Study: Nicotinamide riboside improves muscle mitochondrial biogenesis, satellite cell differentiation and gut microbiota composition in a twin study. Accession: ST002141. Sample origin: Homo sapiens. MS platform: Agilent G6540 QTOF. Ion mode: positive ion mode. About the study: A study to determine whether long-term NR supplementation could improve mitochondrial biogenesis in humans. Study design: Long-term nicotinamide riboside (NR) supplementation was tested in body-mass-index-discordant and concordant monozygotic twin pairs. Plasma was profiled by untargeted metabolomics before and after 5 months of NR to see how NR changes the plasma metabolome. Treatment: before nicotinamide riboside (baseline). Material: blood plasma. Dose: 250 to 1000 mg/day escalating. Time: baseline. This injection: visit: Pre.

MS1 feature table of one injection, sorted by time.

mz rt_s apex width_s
251.184 255 8.4e2 14
203.064 255 6.8e2 13
169.133 255 6.5e2 4
312.232 255 5.9e2 6
351.331 255 5.8e2 13
226.024 255 5.5e2 4
381.340 255 5.3e2 11
435.180 255 4.6e2 12
196.023 256 8.5e2 5
196.146 256 4.7e2 4
428.337 257 8.9e2 6
90.935 257 5.3e2 5
428.381 257 4.7e2 14
212.175 257 4.7e2 8
172.099 257 4.2e2 4
252.206 257 4.9e2 6
378.322 257 4.8e2 6
312.156 258 9.1e2 10
469.437 258 6.1e2 6
266.105 258 5.5e2 9
322.285 258 5.2e2 9
243.207 258 5.2e2 10
280.237 258 4.5e2 36
440.382 258 4.2e2 24
337.143 258 2.1e3 7
408.178 258 8.6e2 7
394.166 258 6.7e2 9
282.279 258 5.7e2 9
364.144 258 4.9e2 11
290.103 258 4.2e2 4
495.237 258 4.0e2 4
172.097 259 1.4e3 4
244.191 259 1.2e3 16
794.549 259 9.4e2 4
447.202 259 5.9e2 2
381.179 259 5.3e2 7
158.117 259 4.1e2 5
129.102 260 1.0e3 31
114.065 260 9.3e2 6
288.225 260 5.1e2 4
347.316 260 5.1e2 11
227.079 261 2.0e3 4
117.057 261 1.9e3 4
375.098 261 1.5e3 7
196.024 261 1.4e3 5
115.055 261 1.4e3 4
265.036 261 9.1e2 4
350.112 261 6.4e2 5
475.133 261 6.1e2 4
281.114 261 5.4e2 4
338.146 261 4.6e2 7
473.135 261 4.5e2 6
386.122 261 4.3e2 21
544.170 261 3.9e2 6
142.065 261 1.9e3 3
170.060 261 1.5e3 4
249.136 261 1.2e3 4
688.171 261 9.8e2 2
476.192 261 8.3e2 3
446.136 261 7.4e2 6
59.060 261 7.1e2 9
867.542 261 7.0e2 4
160.076 261 6.9e2 3
520.058 261 6.9e2 4
133.084 261 6.9e2 4
702.167 261 6.8e2 3
471.112 261 5.5e2 2
598.254 261 5.2e2 2
704.151 261 4.8e2 2
131.072 261 4.7e2 4
262.253 261 4.7e2 7
192.066 262 2.4e3 4
157.076 262 1.0e3 3
432.120 262 8.4e2 6
502.089 262 8.2e2 4
247.049 262 6.0e2 3
170.129 262 5.9e2 9
123.055 262 5.3e2 12
242.224 262 5.0e2 5
115.086 263 1.7e3 4
684.197 263 8.8e2 2
541.235 263 7.8e2 4
402.097 263 8.0e2 7
430.160 263 6.7e2 9
285.297 263 6.6e2 10
171.149 263 6.4e2 22
335.954 263 6.0e2 3
518.063 263 4.9e2 2
356.077 263 4.3e2 4
410.345 263 4.2e2 2
316.318 263 4.2e2 7
203.065 264 6.0e2 6
153.138 264 4.4e2 16
193.143 265 5.6e2 13
391.341 265 5.0e2 21
378.331 265 4.6e2 4
223.150 265 4.0e2 6
195.185 265 7.2e2 6
380.256 265 6.9e2 4
377.097 265 4.6e2 11
396.329 265 4.3e2 6
131.162 265 4.1e2 18
453.398 266 6.2e2 23
628.499 266 6.0e2 13
224.175 266 5.8e2 5
197.128 266 5.3e2 7
585.476 266 4.1e2 18
365.345 266 4.1e2 21
184.143 267 4.8e2 5
96.921 267 4.5e2 15
223.217 267 4.0e2 6
168.123 268 8.7e2 21
378.322 269 6.6e2 4
234.222 269 5.4e2 12
242.220 269 5.4e2 10
150.113 269 4.1e2 5
211.145 269 5.7e2 9
225.128 269 5.1e2 6
146.081 270 1.1e3 4
199.126 270 7.6e2 6
229.197 270 5.0e2 6
89.059 270 4.6e2 4
384.346 271 1.1e3 18
102.091 271 5.9e2 3
224.129 272 1.3e3 23
212.144 272 1.1e3 10
428.339 272 7.2e2 9
243.208 272 4.6e2 10
794.547 272 1.2e3 5
160.037 272 1.1e3 2
257.225 272 5.2e2 8
378.327 273 6.5e2 7
69.070 273 5.1e2 2
391.284 274 1.8e3 27
537.535 274 1.1e3 32
394.166 274 8.3e2 6
251.185 274 7.0e2 21
364.341 274 1.2e3 21
222.113 274 8.2e2 29
266.220 274 6.6e2 6
282.279 274 5.6e2 7
185.165 274 5.1e2 6
103.955 275 2.0e3 36
336.319 275 7.2e2 7
469.392 275 5.4e2 11
628.495 276 5.6e2 6
114.065 276 5.6e2 9
114.091 276 4.7e2 5
213.196 276 4.3e2 4
472.371 276 3.9e2 6
114.056 276 1.2e3 7
142.096 276 8.0e2 16
141.102 276 6.2e2 7
223.155 276 5.5e2 10
158.068 277 1.6e3 24
244.190 277 7.0e2 6
237.170 277 6.9e2 8
923.010 277 6.8e2 19
202.142 277 5.7e2 6
295.212 277 4.7e2 5
359.125 277 8.7e2 12
90.934 277 5.5e2 17
130.087 277 5.4e2 4
513.417 277 5.0e2 7
109.076 277 4.7e2 5
392.288 277 4.1e2 10
175.144 278 7.1e2 4
174.124 278 6.6e2 13
180.049 279 1.0e3 10
382.379 279 9.2e2 8
363.309 279 4.7e2 5
223.217 279 3.9e2 8
241.155 279 7.6e2 10
105.954 280 1.2e3 6
193.143 280 9.2e2 7
428.384 280 8.7e2 6
250.177 280 7.3e2 4
707.490 280 7.1e2 7
430.159 280 5.4e2 8
659.512 280 4.4e2 12
155.082 280 4.4e2 4
316.322 280 4.0e2 16
80.947 280 1.2e3 6
148.097 280 7.1e2 3
208.136 280 5.4e2 13
413.267 281 8.0e2 3
283.122 282 5.4e2 6
1586.694 282 2.2e3 9
1280.753 282 1.4e3 9
975.811 282 1.0e3 10
1384.736 282 4.0e2 2
304.101 283 1.5e3 5
1484.713 283 9.0e2 8
531.385 283 5.6e2 5
65.019 283 1.2e3 9
429.319 283 6.7e2 5
1417.731 283 4.6e2 7
473.346 283 4.3e2 7
668.867 283 4.2e2 5
839.335 283 4.1e2 7
443.333 284 1.3e3 9
487.360 284 8.3e2 5
1111.285 284 5.8e2 9
1077.291 284 5.7e2 7
188.067 284 4.7e2 3
575.409 284 4.7e2 4
907.326 284 4.3e2 4
399.306 285 1.3e3 7
804.846 285 8.1e2 9
1383.734 285 6.9e2 9
359.122 285 5.1e2 9
355.281 285 9.7e2 9
804.838 285 8.8e2 6
907.825 285 8.6e2 11
839.839 285 8.1e2 13
1213.266 285 6.2e2 7
736.855 285 6.1e2 9
92.980 285 4.2e2 5
501.374 285 4.2e2 7
1008.798 286 1.4e3 9
1348.740 286 1.3e3 9
1552.702 286 1.0e3 7
457.348 286 7.5e2 10
369.296 286 6.8e2 9
1553.197 286 6.6e2 9
295.943 286 6.4e2 6
1451.221 286 6.3e2 7
54.923 286 5.6e2 7
341.264 286 5.3e2 8
941.313 286 4.4e2 7
65.609 286 4.3e2 7
1518.707 287 2.2e3 9
140.068 287 1.7e3 11
1212.766 287 1.3e3 9
872.830 287 9.9e2 10
1111.784 287 9.9e2 9
703.864 287 8.9e2 11
413.322 287 6.4e2 10
559.513 287 6.1e2 6
317.194 287 5.2e2 5
217.104 287 1.4e3 7
1008.807 287 1.2e3 9
1416.728 287 9.3e2 8
1417.226 287 6.4e2 9
1315.247 287 6.0e2 9
1587.196 287 5.8e2 7
1349.239 287 5.8e2 8
1247.260 287 5.4e2 9
1009.305 287 5.1e2 9
873.328 287 4.9e2 7
1383.226 287 4.2e2 6
940.817 288 1.5e3 6
1076.791 288 1.4e3 9
1144.777 288 1.1e3 9
1043.300 288 6.6e2 8
261.133 288 6.6e2 4
1145.277 288 6.5e2 8
450.314 288 5.1e2 4
311.254 288 5.0e2 5
1485.217 288 4.5e2 8
559.519 288 4.1e2 4
173.078 288 1.5e3 18
839.833 288 9.9e2 4
1179.274 288 4.8e2 9
1112.786 288 4.1e2 11
273.167 289 6.2e2 7
568.889 289 5.2e2 6
210.158 289 5.1e2 5
259.151 289 4.7e2 16
1356.740 289 4.4e2 5
1275.728 289 4.4e2 4
1100.757 290 9.4e2 4
571.458 290 5.6e2 6
948.810 290 4.9e2 6
1440.690 290 4.5e2 5
312.362 290 4.5e2 4
255.096 291 1.2e3 2
540.887 291 9.4e2 5
1032.766 291 7.5e2 5
199.130 291 6.2e2 9
1152.773 291 4.8e2 4
830.802 291 4.2e2 10
1170.742 291 3.9e2 5
608.875 291 1.4e3 9
896.794 291 1.0e3 9
760.819 291 1.0e3 12
828.807 291 7.6e2 11
215.125 291 6.3e2 13
237.168 291 6.2e2 6
1236.725 291 6.0e2 6
1016.803 291 5.8e2 10
537.530 291 5.3e2 4
295.211 291 4.9e2 3
880.831 291 4.6e2 7
141.102 291 4.0e2 7
1084.784 291 3.9e2 9
126.103 292 9.9e2 4
964.778 292 7.7e2 6
1372.699 292 6.3e2 6
540.447 293 1.1e3 40
737.919 293 6.7e2 2
133.032 293 1.7e3 3
329.996 293 1.4e3 3
468.390 293 1.2e3 9
104.053 293 1.1e3 2
533.958 293 1.0e3 3
465.972 293 1.0e3 2
198.052 293 7.3e2 3
1009.869 293 6.3e2 2
873.890 293 6.2e2 2
122.054 293 4.1e2 13
194.022 294 1.7e3 3
227.174 294 6.0e2 12
1077.857 294 4.8e2 2
513.418 294 4.6e2 13
685.434 294 4.5e2 13
360.323 294 8.8e2 12
143.118 294 6.7e2 15
658.507 294 5.7e2 10
414.272 294 5.6e2 13
203.062 294 4.9e2 9
472.898 294 4.8e2 10
354.894 294 4.6e2 9
626.845 294 4.5e2 7
156.042 294 4.4e2 7
146.980 295 2.3e3 14
144.102 295 1.6e3 4
408.368 295 1.4e3 35
105.953 295 1.1e3 10
624.846 295 9.3e2 8
230.158 295 7.9e2 13
251.185 295 7.2e2 12
265.116 295 5.7e2 6
145.985 295 5.4e2 9
286.904 295 4.1e2 6
1168.752 295 3.9e2 5
556.858 296 1.1e3 10
692.834 296 1.0e3 11
556.441 296 1.0e3 35
377.326 296 5.4e2 9
744.850 296 5.2e2 10
295.214 296 4.9e2 5
156.113 296 4.3e2 11
241.155 296 1.9e3 23
420.884 296 1.2e3 10
483.408 296 8.6e2 12
146.117 296 6.2e2 4
284.908 296 5.5e2 10
139.050 296 4.4e2 6
548.824 296 4.2e2 2
216.922 297 1.9e3 10
103.955 297 1.8e3 13
526.431 297 1.8e3 109
111.091 297 4.9e2 10
339.347 297 4.8e2 4
499.905 297 4.3e2 3
488.870 298 1.3e3 11
614.482 298 9.5e2 19
308.295 298 7.2e2 9
125.032 298 5.4e2 14
469.391 298 5.0e2 10
702.536 298 4.9e2 10
170.129 298 4.8e2 5
174.123 298 7.2e2 5
378.323 298 6.3e2 10
413.266 299 1.3e3 13
488.874 299 1.2e3 5
104.071 299 1.1e3 4
559.516 299 5.8e2 10
490.867 299 5.1e2 7
363.307 299 4.2e2 9
325.271 299 3.9e2 15
380.338 299 1.2e3 5
352.897 299 9.2e2 11
336.311 299 6.5e2 12
707.491 299 5.8e2 12
237.233 299 5.1e2 4
570.457 300 1.5e3 50
218.919 300 8.0e2 5
425.365 300 4.2e2 14
135.044 300 4.0e2 4
527.433 301 6.8e2 35
217.107 301 5.5e2 8
628.499 301 5.2e2 6
537.536 301 4.6e2 10
584.472 301 8.1e2 36
311.252 301 5.0e2 9
157.133 301 4.4e2 18
664.457 301 4.3e2 12
256.176 301 4.1e2 4
280.987 302 2.1e3 4
470.995 302 9.2e2 4
188.128 302 4.2e2 4
259.004 302 2.0e3 3
424.363 302 1.5e3 49
270.958 302 1.1e3 5
234.982 302 9.6e2 6
339.344 302 5.9e2 7
840.984 302 5.7e2 2
538.983 302 5.3e2 3
